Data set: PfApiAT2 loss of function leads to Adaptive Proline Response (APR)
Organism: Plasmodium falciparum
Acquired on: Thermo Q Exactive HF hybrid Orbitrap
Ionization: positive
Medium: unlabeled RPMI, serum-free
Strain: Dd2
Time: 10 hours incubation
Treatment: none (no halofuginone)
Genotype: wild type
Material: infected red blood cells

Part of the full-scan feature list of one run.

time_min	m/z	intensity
12.88	118.086	1.1e6
12.88	112.112	8.1e5
12.88	118.065	7.1e5
12.88	124.087	3.7e5
12.89	72.081	9.9e5
12.89	187.218	2.7e5
12.93	129.139	3.3e6
12.93	102.128	1.5e6
12.93	72.081	9.5e5
12.93	146.160	2.7e5
12.94	72.081	9.3e5
12.96	102.128	1.5e6
12.97	187.218	2.8e5
12.97	146.171	2.6e5
12.98	214.079	3.8e5
12.98	112.112	7.6e5
12.98	187.218	2.5e5
12.99	75.100	1.1e6
12.99	129.139	3.2e6
12.99	102.128	1.6e6
12.99	182.985	7.4e5
13.00	186.213	7.0e5
13.00	124.087	3.6e5
13.00	146.159	3.3e5
13.00	187.218	2.4e5
13.01	129.139	3.3e6
13.01	75.100	9.8e5
13.02	72.081	9.2e5
13.03	186.213	6.0e5
13.03	124.087	3.4e5
13.03	187.218	2.5e5
13.03	214.079	4.6e5
13.05	102.128	1.6e6
13.05	75.100	9.4e5
13.05	216.096	2.4e5
13.06	146.171	2.4e5
13.06	124.087	3.1e5
13.07	72.081	8.6e5
13.10	118.065	7.3e5
13.10	124.087	3.3e5
13.10	129.139	3.2e6
13.10	118.086	1.1e6
13.10	186.213	5.5e5
13.12	112.112	7.2e5
13.13	72.081	1.0e6
13.13	187.218	2.4e5
13.13	146.160	2.3e5
13.14	129.139	3.0e6
13.15	112.112	6.2e5
13.17	118.065	6.8e5
13.17	146.159	2.3e5
13.18	75.100	9.7e5
13.19	102.128	1.5e6
13.19	124.087	3.6e5
13.19	200.201	2.6e5
13.20	118.086	1.1e6
13.21	186.213	5.7e5
13.21	129.139	3.0e6
13.21	112.112	6.7e5
13.21	187.219	2.6e5
13.23	72.081	8.4e5
13.24	129.139	2.9e6
13.24	187.218	2.9e5
13.25	124.087	3.2e5
13.25	118.086	1.1e6
13.28	118.065	6.2e5
13.28	186.213	6.0e5
13.29	75.100	8.5e5
13.30	124.087	3.0e5
13.30	118.086	1.1e6
13.31	72.081	8.5e5
13.32	146.159	2.4e5
13.33	279.685	1.3e6
13.33	72.081	8.7e5
13.35	102.128	1.5e6
13.37	129.139	2.7e6
13.37	280.187	4.7e5
13.37	102.128	1.4e6
13.38	72.081	8.4e5
13.38	186.213	6.1e5
13.38	102.128	1.4e6
13.40	129.139	2.7e6
13.40	118.065	6.7e5
13.40	112.112	6.0e5
13.40	75.100	9.5e5
13.41	118.086	1.2e6
13.41	75.100	9.0e5
13.42	72.081	7.9e5
13.42	75.100	9.8e5
13.43	124.087	2.9e5
13.43	186.214	6.2e5
13.44	187.218	3.2e5
13.45	118.086	1.0e6
13.46	102.128	1.5e6
13.46	72.081	7.4e5
13.47	186.213	6.0e5
13.47	129.139	2.7e6
13.47	124.087	3.7e5
13.47	118.086	1.1e6
13.47	186.230	6.4e5
13.50	186.228	5.5e5
13.51	75.100	1.0e6
13.53	129.139	2.7e6
13.53	102.128	1.5e6
13.53	203.223	1.5e6
13.53	112.112	6.1e5
13.53	187.219	2.9e5
13.53	75.100	1.1e6
13.55	186.213	5.8e5
13.56	214.079	3.8e5
13.56	296.045	2.3e5
13.56	118.065	7.2e5
13.57	102.128	1.5e6
13.57	124.087	3.5e5
13.59	187.218	3.1e5
13.60	72.081	8.1e5
13.60	124.087	2.8e5
13.60	129.139	2.7e6
13.60	102.128	1.5e6
13.60	118.086	1.1e6
13.60	186.213	6.2e5
13.62	214.103	2.7e5
13.63	75.100	1.0e6
13.65	107.070	3.9e5
13.65	100.112	2.5e5
13.65	186.213	6.1e5
13.65	124.087	2.9e5
13.66	102.128	1.6e6
13.66	72.081	8.2e5
13.66	112.112	5.7e5
13.67	84.960	4.1e5
13.70	216.095	2.5e5
13.71	124.087	3.2e5
13.72	118.086	1.0e6
13.72	186.213	6.0e5
13.72	214.079	4.0e5
13.73	144.982	4.3e5
13.73	141.958	9.5e5
13.74	118.086	1.1e6
13.74	75.100	1.0e6
13.74	187.219	3.1e5
13.75	124.087	3.4e5
13.76	72.081	7.4e5
13.76	118.065	6.7e5
13.76	129.139	2.4e6
13.76	186.213	5.8e5
13.77	102.128	1.6e6
13.78	129.139	2.4e6
13.79	214.100	3.9e5
13.80	129.139	2.4e6
13.80	118.086	1.0e6
13.81	72.081	7.2e5
13.82	129.139	2.3e6
13.83	186.233	3.0e5
13.83	186.213	6.1e5
13.84	118.086	1.0e6
13.84	129.139	2.2e6
13.84	102.128	1.5e6
13.85	187.219	2.8e5
13.85	72.081	6.7e5
13.86	141.958	8.2e5
13.88	112.112	5.0e5
13.89	118.086	9.2e5
13.91	75.100	9.0e5
13.91	187.219	2.6e5
13.91	186.213	5.6e5
13.92	102.128	1.5e6
13.92	75.100	9.1e5
13.92	118.086	8.4e5
13.92	797.155	2.7e5
13.93	124.087	2.8e5
13.94	75.100	9.1e5
13.95	216.096	2.4e5
13.95	187.219	2.4e5
13.96	102.128	1.3e6
13.96	757.299	3.4e5
13.97	214.079	3.5e5
13.98	758.497	2.5e5
13.98	721.144	2.9e5
14.00	186.213	4.2e5
14.00	759.795	2.5e5
14.01	797.105	4.2e5
14.01	797.316	4.1e5
14.01	214.102	2.7e5
14.02	186.214	4.3e5
14.02	798.473	2.4e5
14.03	721.191	3.3e5
14.04	214.079	3.5e5
14.05	798.366	2.8e5
14.06	722.427	2.8e5
14.08	758.398	2.9e5
14.08	722.332	2.6e5
14.09	757.449	5.2e5
14.10	721.524	4.3e5
14.10	758.198	2.8e5
14.11	721.428	6.1e5
14.11	688.455	5.0e5
14.11	688.728	2.3e5
14.11	757.499	4.5e5
14.11	798.102	4.2e5
14.11	798.260	4.0e5
14.11	756.449	3.2e5
14.12	722.380	3.3e5
14.12	757.049	3.8e5
14.12	798.209	3.3e5
14.12	658.699	2.7e5
14.13	688.546	5.7e5
14.13	721.381	5.9e5
14.13	757.097	5.2e5
14.13	721.095	4.7e5
14.13	758.449	3.1e5
14.14	757.148	7.7e5
14.14	796.893	6.3e5
14.14	688.636	4.0e5
14.14	722.189	3.4e5
14.14	658.610	2.6e5
14.14	756.545	2.5e5
14.14	756.499	2.5e5
14.14	799.575	2.4e5
14.15	796.946	7.4e5
14.15	796.840	4.9e5
14.15	796.788	2.4e5
14.15	757.348	1.1e6
14.16	796.998	9.5e5
14.16	721.286	8.4e5
14.16	757.549	5.0e5
14.16	688.682	2.4e5
14.17	186.213	2.9e5
14.17	721.048	3.6e5
14.17	798.207	3.5e5
14.17	721.571	3.5e5
14.17	688.410	3.4e5
14.17	757.650	3.3e5
14.17	759.396	2.7e5
14.17	798.475	2.4e5
14.17	757.399	1.0e6
14.17	797.052	1.0e6
14.17	721.333	9.6e5
14.17	797.156	9.6e5
14.17	797.315	6.5e5
14.17	658.653	4.0e5
14.17	758.498	3.7e5
14.17	689.545	2.9e5
14.18	797.103	1.2e6
14.18	796.209	3.5e5
14.18	722.239	3.2e5
14.18	798.419	3.2e5
14.18	689.590	2.8e5
14.18	796.419	2.4e5
14.18	722.523	2.4e5
14.18	186.213	2.6e5
14.18	759.196	2.6e5
14.19	797.262	6.3e5
14.19	797.368	4.3e5
14.19	757.599	3.4e5
14.19	759.448	2.5e5
14.19	757.198	9.2e5
14.19	794.787	3.2e5
14.19	797.526	2.3e5
14.20	688.545	7.0e5
14.20	721.190	6.6e5
14.20	798.263	4.0e5
14.20	798.314	3.0e5
14.21	797.209	7.7e5
14.21	798.104	2.8e5
14.21	756.999	2.7e5
14.21	757.298	1.3e6
14.22	721.477	4.9e5
14.22	758.546	3.6e5
14.22	756.396	2.7e5
14.22	757.449	8.5e5
14.22	721.429	5.0e5
14.22	688.591	3.3e5
14.22	721.238	9.4e5
14.22	186.213	3.2e5
14.22	758.298	2.7e5
14.23	722.332	2.5e5
14.23	688.500	4.2e5
14.23	720.999	3.3e5
14.23	758.347	3.0e5
14.23	758.398	2.6e5
14.24	757.248	9.5e5
14.24	797.419	4.2e5
14.24	688.637	3.9e5
14.24	756.449	2.7e5
14.24	721.143	6.7e5
14.25	688.317	2.3e5
14.25	756.498	2.4e5
14.26	797.473	2.4e5
14.27	722.428	2.3e5
14.27	186.213	3.3e5
14.27	758.247	4.6e5
14.27	721.096	4.5e5
14.29	757.498	5.3e5
14.29	758.550	2.6e5
14.29	798.156	2.8e5
14.29	798.419	2.4e5
14.30	757.601	2.7e5
14.30	798.052	3.1e5
14.30	798.260	2.7e5
14.30	796.209	2.6e5
14.31	722.189	3.5e5
14.31	688.364	2.9e5
14.31	799.418	2.5e5
14.31	760.397	3.2e5
14.33	757.199	5.4e5
14.34	797.368	4.4e5
14.34	721.476	2.6e5
14.35	186.213	4.0e5
14.35	796.999	4.3e5
14.36	118.065	5.7e5
14.36	688.591	2.5e5
14.36	796.418	2.6e5
14.36	757.299	5.9e5
14.36	797.052	3.5e5
14.39	757.299	5.6e5
14.39	797.313	2.4e5
14.40	214.079	3.6e5
14.40	688.546	2.4e5
14.41	72.081	3.9e5
14.41	721.095	3.5e5
14.42	186.213	4.8e5
14.42	129.139	9.0e5
14.43	757.448	4.6e5
14.43	757.400	2.7e5
14.44	797.157	3.9e5
14.45	757.250	4.0e5
14.45	757.300	4.8e5
14.45	72.081	3.9e5
14.45	187.218	2.5e5
14.46	118.086	7.0e5
14.49	118.086	7.1e5
14.49	797.106	3.8e5
14.49	102.128	1.1e6
14.51	796.947	2.6e5
14.51	797.159	2.7e5
14.52	797.105	2.7e5
14.53	721.287	2.9e5
14.53	75.100	7.9e5
14.53	214.078	3.7e5
14.53	797.263	2.5e5
14.54	186.214	4.9e5
14.55	797.052	2.6e5
14.56	757.299	3.4e5
14.57	757.349	2.4e5
14.57	72.081	4.0e5
14.57	797.208	2.8e5
14.58	129.139	1.1e6
14.60	186.213	4.9e5
14.61	797.263	3.0e5
14.63	72.081	4.3e5
14.63	797.209	3.1e5
14.64	118.065	7.1e5
14.64	772.553	2.4e5
14.65	797.105	2.6e5
14.65	721.286	2.5e5
14.66	772.501	3.2e5
14.67	72.081	4.6e5
14.68	102.128	1.3e6
14.68	118.086	8.2e5
14.69	129.139	1.3e6
14.69	186.213	5.3e5
14.69	214.078	3.8e5
14.70	129.139	1.3e6
14.72	72.081	4.5e5
14.72	75.100	8.7e5
14.72	187.218	2.5e5
14.73	72.081	5.0e5
14.74	102.128	1.3e6
14.74	118.086	8.6e5
14.75	797.105	2.4e5
14.76	129.139	1.4e6
14.78	721.286	2.4e5
14.79	118.065	7.4e5
14.79	187.218	2.6e5
14.81	772.553	2.6e5
14.81	141.958	3.1e6
14.81	182.985	2.5e6
14.81	184.986	1.4e6
14.81	186.981	5.3e5
14.81	161.969	5.1e5
14.81	113.964	3.3e5
14.82	118.086	9.7e5
14.82	187.218	2.4e5
14.82	102.128	1.3e6
14.84	75.100	7.7e5
14.86	187.219	2.9e5
14.87	129.139	1.6e6
14.87	186.213	5.3e5
14.91	118.086	9.8e5
14.91	102.128	1.4e6
14.93	102.128	1.4e6
14.93	75.100	8.6e5
14.93	187.218	2.6e5
14.94	216.095	2.7e5
14.94	124.087	2.8e5
14.95	757.250	2.3e5
14.96	187.218	2.4e5
14.96	83.060	2.6e5
14.97	102.128	1.4e6
